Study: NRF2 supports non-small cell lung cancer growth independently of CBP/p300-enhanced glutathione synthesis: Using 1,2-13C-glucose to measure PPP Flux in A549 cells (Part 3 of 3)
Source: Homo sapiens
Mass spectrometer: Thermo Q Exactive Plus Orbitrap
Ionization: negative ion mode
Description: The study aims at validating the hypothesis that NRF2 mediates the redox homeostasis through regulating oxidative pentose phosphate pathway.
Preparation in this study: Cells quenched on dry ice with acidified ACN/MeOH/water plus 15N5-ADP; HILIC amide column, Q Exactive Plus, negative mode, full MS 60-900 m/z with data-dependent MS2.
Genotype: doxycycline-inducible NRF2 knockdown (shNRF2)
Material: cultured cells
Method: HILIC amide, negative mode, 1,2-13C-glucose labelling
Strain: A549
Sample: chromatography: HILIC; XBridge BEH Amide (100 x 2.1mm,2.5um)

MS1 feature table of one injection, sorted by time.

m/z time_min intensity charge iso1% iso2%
82.953 5.58 1.7e6 - - -
116.927 5.59 1.4e6 - - -
133.062 5.59 4.0e5 1 11 15
127.000 5.60 2.4e6 - - -
116.927 5.61 1.3e6 - - -
89.023 5.61 2.4e6 - - -
117.009 5.61 5.8e5 - - -
111.008 5.61 3.5e6 - - -
135.029 5.61 6.3e5 - - -
88.039 5.62 3.1e6 - - -
61.987 5.62 2.9e6 - - -
113.014 5.63 9.8e5 - - -
87.008 5.63 6.2e5 - - -
155.001 5.63 3.4e6 - - -
78.958 5.63 2.2e6 - - -
82.953 5.63 1.9e6 - - -
61.987 5.64 3.0e6 - - -
111.008 5.65 3.8e6 1 1 -
88.039 5.65 3.3e6 - - -
127.000 5.65 2.3e6 - - -
130.086 5.65 1.6e6 - - -
171.910 5.65 6.1e5 - - -
133.008 5.65 4.1e5 - - -
89.023 5.65 2.5e6 - - -
195.033 5.66 2.6e6 - - -
191.028 5.66 4.0e5 - - -
111.008 5.67 3.5e6 - - -
113.014 5.67 9.6e5 - - -
116.927 5.67 1.3e6 - - -
117.009 5.68 5.1e5 - - -
61.017 5.68 5.3e6 - - -
112.011 5.68 1.2e6 - - -
134.017 5.68 5.1e6 - - -
84.950 5.69 8.2e5 - - -
114.935 5.69 4.8e5 - - -
82.953 5.69 2.3e6 - - -
133.008 5.69 4.6e5 - - -
196.036 5.69 4.2e5 - - -
114.055 5.70 1.2e6 - - -
113.014 5.71 9.7e5 - - -
133.017 5.71 8.0e5 - - -
115.003 5.72 3.4e6 - - -
127.000 5.72 2.3e6 - - -
117.009 5.72 4.6e5 - - -
132.963 5.72 4.1e5 - - -
133.009 5.72 4.0e5 - - -
61.987 5.73 2.8e6 - - -
111.008 5.73 3.8e6 - - -
115.003 5.73 3.6e6 - - -
130.086 5.73 1.6e6 - - -
113.014 5.73 1.1e6 - - -
173.008 5.73 8.0e5 - - -
116.927 5.74 1.1e6 - - -
302.052 5.74 4.2e5 - - -
88.039 5.76 3.1e6 - - -
78.958 5.76 1.8e6 - - -
119.034 5.76 4.3e5 - - -
134.017 5.76 4.7e6 - - -
117.009 5.77 4.6e5 - - -
87.008 5.78 5.7e5 - - -
115.003 5.79 3.4e6 - - -
89.023 5.80 2.4e6 - - -
127.000 5.80 2.1e6 - - -
61.987 5.81 3.0e6 - - -
82.953 5.81 2.4e6 - - -
346.000 5.81 5.2e5 - - -
111.008 5.81 3.5e6 - - -
342.000 5.81 1.6e6 - - -
135.029 5.81 6.2e5 - - -
91.030 5.82 1.1e6 - - -
115.003 5.83 3.5e6 - - -
88.039 5.83 2.9e6 - - -
134.017 5.83 4.6e6 - - -
61.987 5.83 3.2e6 - - -
344.998 5.83 2.6e6 - - -
134.046 5.83 2.1e6 - - -
113.014 5.83 1.0e6 - - -
300.005 5.84 3.9e5 - - -
115.003 5.85 3.3e6 - - -
112.051 5.85 1.1e6 1 6 -
236.988 5.85 4.3e5 - - -
127.000 5.86 2.1e6 - - -
78.958 5.86 1.7e6 - - -
114.055 5.86 1.1e6 - - -
82.953 5.86 2.6e6 - - -
134.017 5.87 4.6e6 - - -
87.008 5.87 5.1e5 - - -
88.039 5.87 2.9e6 - - -
117.009 5.87 4.9e5 - - -
61.987 5.89 3.3e6 - - -
82.953 5.89 2.5e6 - - -
91.030 5.89 1.1e6 - - -
78.958 5.90 1.7e6 - - -
116.927 5.90 1.2e6 - - -
119.034 5.91 4.5e5 - - -
134.017 5.91 4.7e6 - - -
61.987 5.91 3.5e6 - - -
115.003 5.91 3.4e6 - - -
135.029 5.91 6.8e5 - - -
117.009 5.91 4.4e5 - - -
133.008 5.91 4.2e5 - - -
88.039 5.92 2.9e6 - - -
94.979 5.92 6.3e5 - - -
82.953 5.92 2.8e6 - - -
88.987 5.93 3.7e6 - - -
155.001 5.93 3.5e6 - - -
119.034 5.93 3.9e5 - - -
134.017 5.95 4.9e6 - - -
115.003 5.95 3.5e6 - - -
117.009 5.95 4.8e5 - - -
133.008 5.96 4.2e5 - - -
116.927 5.96 1.3e6 - - -
89.023 5.97 2.4e6 - - -
88.039 5.98 2.9e6 - - -
78.958 5.98 1.4e6 - - -
82.953 5.99 2.9e6 - - -
87.008 5.99 4.3e5 - - -
134.017 5.99 4.7e6 - - -
111.008 5.99 2.3e6 - - -
116.927 5.99 1.4e6 - - -
155.001 6.00 3.5e6 - - -
136.023 6.00 9.5e5 - - -
119.034 6.00 4.2e5 - - -
127.000 6.00 2.1e6 - - -
91.030 6.01 1.1e6 - - -
116.927 6.02 1.5e6 - - -
134.046 6.02 2.1e6 - - -
88.039 6.03 2.7e6 - - -
89.023 6.03 2.4e6 - - -
116.927 6.05 1.7e6 - - -
117.009 6.05 4.6e5 - - -
61.987 6.06 4.4e6 - - -
61.017 6.07 5.3e6 - - -
82.953 6.07 3.3e6 - - -
89.023 6.07 2.4e6 - - -
134.017 6.07 4.4e6 - - -
155.001 6.07 3.6e6 - - -
127.000 6.07 2.1e6 - - -
78.958 6.07 1.4e6 - - -
135.029 6.08 9.8e5 - - -
88.987 6.08 1.6e6 - - -
165.019 6.08 1.1e6 - - -
61.987 6.09 5.1e6 - - -
111.008 6.11 1.4e6 - - -
135.029 6.11 1.1e6 1 8 -
61.987 6.12 5.2e6 - - -
127.000 6.12 1.8e6 - - -
117.009 6.12 4.2e5 - - -
84.950 6.12 1.2e6 - - -
82.953 6.13 2.9e6 - - -
78.958 6.13 1.2e6 - - -
119.034 6.14 4.6e5 - - -
133.016 6.15 7.2e5 - - -
119.016 6.15 8.7e5 - - -
82.953 6.16 3.0e6 - - -
127.000 6.16 1.9e6 - - -
89.023 6.16 2.3e6 - - -
111.019 6.16 7.4e5 - - -
119.034 6.17 4.6e5 - - -
88.987 6.19 1.2e6 - - -
111.008 6.19 1.0e6 - - -
130.086 6.20 1.4e6 - - -
119.034 6.21 5.0e5 - - -
88.039 6.23 2.7e6 - - -
82.953 6.24 3.2e6 - - -
115.003 6.24 2.9e6 - - -
119.034 6.24 4.3e5 - - -
88.987 6.25 1.2e6 - - -
119.016 6.26 9.1e5 - - -
115.003 6.28 2.8e6 - - -
88.039 6.28 2.6e6 - - -
127.000 6.28 1.9e6 - - -
61.987 6.28 5.1e6 - - -
82.953 6.28 3.3e6 - - -
119.034 6.28 4.7e5 - - -
82.953 6.30 3.3e6 - - -
130.086 6.30 1.4e6 - - -
115.003 6.30 2.7e6 - - -
155.001 6.31 3.5e6 - - -
111.019 6.31 7.8e5 - - -
96.968 6.31 4.5e6 - - -
82.953 6.31 3.3e6 - - -
88.987 6.31 1.3e6 - - -
114.055 6.31 9.5e5 - - -
89.023 6.32 2.2e6 - - -
91.030 6.32 1.1e6 - - -
115.003 6.33 2.8e6 - - -
116.927 6.33 2.1e6 - - -
88.039 6.34 2.7e6 - - -
88.987 6.34 1.2e6 - - -
82.953 6.35 3.3e6 - - -
89.023 6.35 2.1e6 - - -
132.029 6.35 6.6e5 1 8 -
61.987 6.36 5.1e6 - - -
135.029 6.36 9.2e5 - - -
134.046 6.36 1.9e6 - - -
136.023 6.36 6.7e5 - - -
127.000 6.38 1.8e6 - - -
88.987 6.38 1.1e6 - - -
61.987 6.40 4.9e6 - - -
